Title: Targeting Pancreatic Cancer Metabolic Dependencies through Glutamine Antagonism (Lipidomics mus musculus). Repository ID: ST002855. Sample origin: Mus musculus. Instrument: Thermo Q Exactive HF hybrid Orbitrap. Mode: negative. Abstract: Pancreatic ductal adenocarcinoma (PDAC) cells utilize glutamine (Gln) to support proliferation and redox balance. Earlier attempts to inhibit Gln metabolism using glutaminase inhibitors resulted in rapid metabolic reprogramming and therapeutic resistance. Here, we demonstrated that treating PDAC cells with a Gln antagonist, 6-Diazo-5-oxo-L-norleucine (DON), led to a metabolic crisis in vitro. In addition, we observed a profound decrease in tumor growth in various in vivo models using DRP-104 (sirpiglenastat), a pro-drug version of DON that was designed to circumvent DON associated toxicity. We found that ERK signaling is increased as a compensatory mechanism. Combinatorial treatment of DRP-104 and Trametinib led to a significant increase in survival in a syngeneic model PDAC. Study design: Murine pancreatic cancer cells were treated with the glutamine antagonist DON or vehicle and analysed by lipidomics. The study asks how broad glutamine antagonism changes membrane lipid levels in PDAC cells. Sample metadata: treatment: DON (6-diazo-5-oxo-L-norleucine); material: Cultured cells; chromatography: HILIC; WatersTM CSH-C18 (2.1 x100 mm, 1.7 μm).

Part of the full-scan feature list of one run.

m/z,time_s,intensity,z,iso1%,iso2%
813.538,878,8.3e4,1,52,-
846.623,880,5.5e6,1,51,15
728.560,880,3.4e6,1,47,12
872.638,880,1.3e6,1,60,17
832.608,880,6.2e5,1,48,13
928.626,880,4.5e5,1,53,18
778.576,880,3.6e5,1,50,-
849.597,880,2.3e5,1,44,15
822.579,880,2.0e5,1,53,37
914.611,880,1.7e5,1,48,-
858.623,880,1.3e5,1,70,14
954.641,880,1.0e5,1,62,25
794.570,880,9.4e4,1,54,-
869.675,881,1.5e6,1,57,14
768.555,881,5.9e5,1,52,12
855.659,881,1.3e5,1,44,71
951.678,881,1.3e5,-,-,-
675.520,881,7.9e4,-,-,-
843.660,883,9.3e5,1,56,15
625.505,883,7.5e5,1,41,8
611.489,883,1.3e5,1,40,-
829.644,883,1.2e5,1,50,-
925.663,883,8.6e4,1,60,-
880.665,884,1.0e5,-,-,-
651.521,886,6.4e5,1,43,10
818.628,886,3.1e5,1,47,-
856.644,886,1.8e5,1,53,17
637.505,886,1.3e5,1,41,-
898.655,889,1.0e5,1,54,-
744.555,891,5.6e6,1,44,12
596.526,891,3.7e6,1,38,7
599.500,891,1.5e6,1,34,7
582.510,891,1.3e6,1,39,-
826.558,891,5.5e5,1,49,13
572.481,891,5.5e5,1,38,32
627.531,891,2.4e5,1,31,-
770.570,891,2.4e5,1,43,-
752.560,891,2.4e5,1,51,-
829.533,891,1.8e5,1,48,14
802.513,891,1.4e5,1,44,29
